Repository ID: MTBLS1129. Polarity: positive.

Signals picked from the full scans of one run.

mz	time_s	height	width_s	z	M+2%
310.312	600	7.7e3	2	-	-
393.212	600	6.8e3	2	-	-
140.999	600	6.5e3	2	-	-
236.073	601	6.0e3	5	-	-
229.139	602	8.9e3	23	-	-
217.104	602	1.3e4	41	-	-
236.070	607	5.7e3	2	-	-
558.485	609	2.8e4	4	1	6
518.492	609	1.5e4	5	1	-
780.555	609	5.5e3	3	-	-
492.475	609	8.4e3	5	-	-
532.469	610	1.0e4	4	-	-
236.073	610	5.4e3	2	-	-
236.070	611	5.5e3	3	-	-
429.372	613	2.6e4	4	-	-
430.378	613	1.5e4	5	1	-
166.103	615	7.0e3	3	-	-
166.102	622	6.5e3	3	-	-
220.023	628	5.3e3	5	1	-
369.355	630	3.1e4	1	-	-
216.920	630	2.3e4	2	-	-
141.003	630	1.0e4	2	-	-
370.351	630	7.6e3	3	-	-
393.214	630	7.4e3	3	-	-
316.933	630	5.8e3	1	-	-
111.091	631	1.7e4	4	1	-
138.102	631	9.8e3	140	-	-
150.101	631	8.1e3	14	-	-
166.105	631	1.2e4	4	-	-
109.075	631	6.5e3	147	-	-
124.200	631	1.5e4	4	-	-
125.084	632	2.8e4	145	-	-
97.075	632	9.3e3	4	-	-
102.127	633	2.6e4	6	1	-
279.092	634	1.1e4	9	-	-
147.103	635	3.8e4	2	-	-
106.059	635	2.6e4	1	-	-
361.234	635	2.2e4	3	-	-
229.139	635	1.4e4	3	-	-
149.930	635	1.2e4	2	-	-
121.966	635	1.1e4	2	-	-
185.114	635	1.1e4	6	-	-
437.195	635	8.8e3	5	1	-
425.213	635	6.8e3	3	-	-
326.876	635	6.7e3	3	-	-
405.260	635	5.2e4	2	1	-
625.392	635	4.2e4	2	1	-
158.963	635	3.0e4	3	-	-
118.122	635	2.5e4	6	-	-
669.415	635	2.2e4	2	1	-
217.104	635	1.8e4	4	-	-
359.239	635	1.8e4	3	-	-
463.219	635	1.6e4	2	-	-
236.070	635	1.5e4	4	-	-
713.442	635	1.1e4	2	-	-
441.236	635	8.5e3	3	1	-
301.074	635	8.5e3	3	1	-
189.113	635	7.9e3	6	-	-
447.903	635	6.3e3	2	-	-
204.123	635	5.2e3	3	-	-
165.112	635	3.7e4	2	-	-
148.086	635	1.5e4	2	-	-
576.410	635	9.7e3	3	1	-
532.383	635	7.5e3	5	1	-
421.206	635	6.9e3	2	1	-
620.434	635	6.6e3	2	1	-
162.102	635	5.9e3	7	-	-
900.563	636	4.8e4	1	1	-
305.156	636	4.2e4	2	-	-
261.130	636	4.1e4	3	-	-
872.541	636	2.1e4	2	-	-
666.484	636	1.4e4	1	-	-
880.586	636	7.6e3	1	-	-
816.582	636	4.1e4	2	-	-
828.553	636	3.7e4	2	1	-
728.520	636	3.7e4	2	1	26
782.849	636	2.9e4	1	-	-
858.587	636	2.0e4	2	-	-
721.476	636	1.8e4	2	-	-
856.573	636	1.6e4	2	-	-
810.888	636	1.5e4	1	-	-
793.557	636	1.5e4	2	-	-
723.494	636	1.0e4	2	-	-
344.298	636	9.6e3	2	-	-
896.539	636	8.7e3	2	-	-
854.562	636	6.8e3	2	-	-
738.525	636	6.5e3	2	-	-
706.538	636	5.8e4	2	1	-
344.875	636	4.7e4	1	-	-
836.613	636	4.4e4	2	1	-
842.520	636	3.9e4	2	-	-
198.939	636	3.7e4	2	-	-
463.745	636	3.7e4	2	-	-
232.927	636	3.6e4	1	-	-
791.557	636	3.4e4	1	-	-
474.832	636	3.3e4	1	-	-
778.544	636	3.3e4	2	-	-
718.572	636	3.0e4	2	1	53
764.542	636	3.0e4	2	1	-
777.544	636	2.4e4	1	-	-
494.810	636	2.1e4	1	-	-
403.775	636	2.1e4	2	-	-
458.855	636	1.8e4	1	-	-
385.900	636	1.8e4	1	-	-
868.532	636	1.7e4	1	1	-
844.529	636	1.7e4	1	-	-
818.593	636	1.7e4	2	-	-
750.039	636	1.6e4	1	-	-
364.261	636	1.4e4	2	-	-
328.898	636	1.4e4	1	-	-
216.950	636	1.1e4	2	-	-
805.074	636	1.1e4	1	-	-
240.965	636	1.0e4	2	-	-
223.987	636	1.0e4	6	-	-
450.737	636	8.3e3	2	-	-
776.542	636	7.7e3	1	-	-
361.273	636	7.3e3	2	-	-
384.290	636	7.2e3	2	-	-
464.349	636	7.2e3	2	-	-
859.609	636	6.7e3	2	1	-
345.207	636	6.0e3	2	-	-
303.215	636	6.0e3	2	-	-
445.820	636	6.0e3	3	-	-
319.194	636	5.8e4	2	-	-
424.776	636	5.8e4	2	2	-
724.521	636	5.6e4	2	-	-
506.358	636	5.3e4	2	1	-
770.607	636	5.0e4	2	1	-
184.072	636	4.7e4	2	-	-
750.535	636	4.5e4	2	1	-
410.761	636	4.3e4	2	2	-
392.775	636	3.6e4	2	-	-
502.328	636	3.4e4	2	1	-
391.773	636	3.3e4	2	2	-
426.318	636	2.7e4	2	2	-
390.768	636	2.5e4	2	2	-
321.208	636	2.5e4	2	-	-
343.192	636	2.5e4	2	-	-
548.406	636	2.3e4	2	1	-
464.238	636	2.3e4	2	-	-
464.748	636	2.2e4	2	-	-
476.309	636	2.1e4	2	-	-
689.559	636	2.1e4	2	1	-
381.743	636	2.0e4	2	2	-
423.768	636	1.8e4	2	2	-
405.785	636	1.7e4	2	2	-
404.784	636	1.6e4	2	2	-
337.202	636	1.5e4	2	-	-
380.271	636	1.5e4	2	-	-
394.753	636	1.5e4	2	-	-
797.512	636	1.4e4	2	-	-
378.758	636	1.3e4	2	-	-
143.980	636	1.3e4	2	-	-
721.585	636	1.3e4	2	-	-
343.785	636	1.2e4	2	-	-
601.517	636	1.1e4	3	1	-
594.485	636	1.1e4	2	-	-
490.812	636	1.0e4	2	-	-
422.759	636	1.0e4	1	-	-
735.581	636	1.0e4	1	-	-
478.762	636	9.8e3	2	-	-
404.284	636	9.3e3	2	-	-
320.193	636	9.2e3	2	-	-
803.544	636	9.1e3	3	-	-
360.221	636	8.6e3	1	-	-
477.250	636	8.6e3	1	-	-
339.217	636	8.5e3	1	-	-
293.174	636	8.0e3	2	-	-
422.229	636	7.9e3	2	-	-
797.625	636	7.9e3	2	-	-
336.219	636	7.8e3	1	-	-
395.247	636	7.5e3	2	-	-
346.258	636	7.4e3	2	-	-
385.275	636	7.2e3	1	-	-
475.216	636	6.9e3	2	-	-
625.514	636	6.8e3	3	-	-
749.526	636	6.6e3	2	-	-
831.695	636	6.4e3	1	-	-
475.741	636	6.2e3	1	-	-
702.546	636	6.2e3	2	-	-
334.204	636	6.2e3	1	-	-
564.398	636	5.9e3	2	-	-
360.845	636	5.8e3	5	-	-
925.516	636	5.5e3	3	-	-
436.776	636	5.4e3	2	-	-
364.755	636	5.3e3	2	-	-
433.809	636	5.2e3	2	-	-
98.960	637	5.1e4	3	-	-
230.889	637	4.9e4	2	-	-
247.891	637	2.7e4	8	-	-
100.956	637	2.0e4	3	-	-
575.503	637	1.8e4	3	1	-
476.314	637	1.7e4	2	-	-
605.550	637	1.4e4	3	1	-
407.760	637	1.3e4	2	-	-
379.253	637	1.2e4	2	2	-
347.815	637	1.2e4	2	-	-
577.518	637	9.9e3	3	-	-
471.731	637	9.4e3	2	2	-
331.845	637	9.2e3	3	-	-
402.761	637	7.7e3	3	-	-
421.226	637	7.4e3	2	-	-
599.501	637	7.0e3	3	-	-
380.768	637	6.6e3	2	-	-
701.552	637	6.0e3	2	-	-
393.741	637	5.9e3	3	-	-
271.916	637	4.5e4	12	-	-
335.163	637	1.0e4	2	-	-
303.882	637	8.6e3	8	-	-
463.266	637	7.2e3	3	-	-
173.929	637	6.1e3	11	-	-
265.900	637	5.2e3	2	-	-
96.961	637	5.0e4	7	-	-
165.985	637	3.7e4	4	-	-
163.989	637	2.8e4	3	-	-
124.956	637	1.6e4	3	-	-
627.531	637	1.3e4	3	1	-
167.985	637	9.8e3	3	-	-
603.533	637	9.7e3	3	1	-
463.258	637	6.8e3	2	-	-
230.141	638	3.9e4	3	-	-
90.507	638	2.6e4	5	-	-
369.350	638	2.0e4	3	1	-
242.913	638	1.0e4	4	-	-
941.385	638	7.9e3	1	-	-
108.961	638	6.1e3	5	-	-
225.911	638	2.7e4	3	1	-
174.954	638	2.6e4	3	-	-
115.962	638	1.7e4	6	-	-
91.504	638	1.1e4	5	-	-
238.943	638	9.0e3	3	-	-
197.914	638	8.6e3	3	-	-
165.113	638	8.6e3	4	-	-
172.956	638	4.9e4	3	-	-
142.976	638	4.7e4	8	-	-
230.138	638	4.1e4	6	-	-
131.928	638	3.1e4	3	-	-
247.167	638	1.9e4	4	-	-
68.993	638	1.3e4	17	-	-
133.927	638	1.3e4	3	-	-
278.891	638	1.2e4	5	-	-
163.098	638	1.0e4	7	-	-
186.955	638	1.0e4	5	-	-
238.940	638	8.9e3	4	-	-
99.512	638	8.8e3	5	-	-
272.933	638	7.9e3	11	-	-
149.081	638	7.3e3	5	-	-
117.958	638	5.5e3	5	-	-
245.914	638	5.1e3	6	-	-
241.884	639	2.5e4	3	-	-
184.002	639	1.7e4	10	-	-
118.064	639	1.3e4	11	-	-
125.081	639	1.3e4	6	-	-
127.967	639	7.5e3	4	-	-
156.985	639	7.4e3	5	-	-
237.862	639	7.0e3	3	-	-
98.511	639	6.8e3	22	-	-
231.907	639	6.3e3	9	-	-
89.507	639	4.5e4	18	-	-
169.977	639	3.1e4	23	-	-
61.008	639	1.0e4	8	-	-
81.520	640	2.8e4	8	-	-
111.983	640	1.8e4	14	-	-
258.887	640	1.2e4	31	-	-
82.014	640	7.2e3	15	-	-
123.040	641	1.5e4	14	-	-
275.888	641	1.7e4	8	-	-
149.955	641	7.8e3	8	-	-
176.971	641	7.8e3	16	-	-
156.040	641	7.5e3	12	-	-
248.900	641	6.3e3	6	-	-
237.907	641	6.0e3	7	-	-
189.961	641	5.5e3	6	-	-
219.899	641	3.1e4	9	-	-
112.955	641	2.6e4	14	-	-
392.815	641	1.1e4	7	1	-
260.922	642	2.1e4	5	-	-
273.951	642	5.8e3	3	-	-
167.011	643	2.1e4	17	-	-
191.939	643	5.9e3	51	-	-
171.992	643	1.6e4	19	-	-
236.939	643	1.0e4	36	-	-
297.875	643	9.1e3	11	1	-
218.151	644	5.3e3	3	-	-
208.942	644	3.1e4	16	-	-
131.969	644	9.5e3	9	-	-
148.976	645	6.5e3	15	-	-
302.925	647	8.1e3	16	-	-
307.904	649	5.2e3	63	-	-
279.092	650	7.3e3	35	-	-
218.974	650	1.3e4	21	-	-
276.895	651	9.3e3	37	-	-
248.900	651	5.5e3	38	-	-
271.916	652	2.1e4	31	-	-
318.898	653	8.3e3	23	-	-
218.151	653	6.3e3	8	1	-
218.148	655	6.1e3	2	-	-
259.892	656	8.0e3	6	-	-
234.946	656	6.8e3	12	-	-
334.870	656	6.1e3	24	-	-
145.955	656	5.3e3	33	-	-
114.965	657	1.1e4	40	-	-
111.969	657	1.2e4	26	-	-
255.942	657	1.1e4	15	-	-
260.925	658	5.1e3	7	-	-
218.151	659	6.8e3	3	-	-
215.923	660	3.5e4	2	-	-
77.038	660	1.2e4	2	-	-
131.085	660	1.1e4	1	-	-
88.022	660	1.0e4	2	-	-
280.097	660	9.1e3	2	-	-
350.836	660	8.6e3	2	-	-
100.110	660	6.9e3	2	-	-
182.985	660	4.1e4	26	-	-
287.888	660	1.9e4	25	-	-
200.995	660	1.0e4	33	-	-
255.938	660	9.8e3	4	-	-
259.895	661	7.6e3	12	-	-
259.892	662	7.2e3	2	-	-
142.080	664	7.8e3	22	-	-
218.977	665	7.0e3	4	-	-
97.968	666	1.7e4	12	-	-
219.896	667	5.8e3	12	-	-
219.899	669	5.2e3	3	-	-
255.942	672	8.5e3	39	-	-
279.092	676	5.4e3	17	-	-
236.939	677	6.6e3	4	-	-
273.951	684	1.2e4	28	-	-
236.939	684	6.4e3	6	-	-
241.981	690	3.3e4	2	-	-
88.952	690	2.2e4	1	-	-
77.039	690	1.7e4	3	-	-
198.941	690	1.6e4	1	-	-
273.955	690	1.2e4	5	-	-
100.111	690	1.0e4	2	-	-
280.096	690	6.6e3	2	-	-
271.916	690	1.0e4	8	-	-
273.955	698	1.1e4	3	-	-
236.942	699	5.3e3	2	-	-
236.939	700	6.1e3	4	-	-
158.027	701	2.6e4	80	-	-
273.955	705	1.1e4	2	-	-
236.942	705	5.7e3	1	-	-
236.942	708	5.6e3	3	-	-
273.955	709	1.2e4	6	-	-
255.945	711	7.1e3	2	-	-
255.942	715	7.0e3	6	-	-
220.026	717	5.1e3	2	-	-
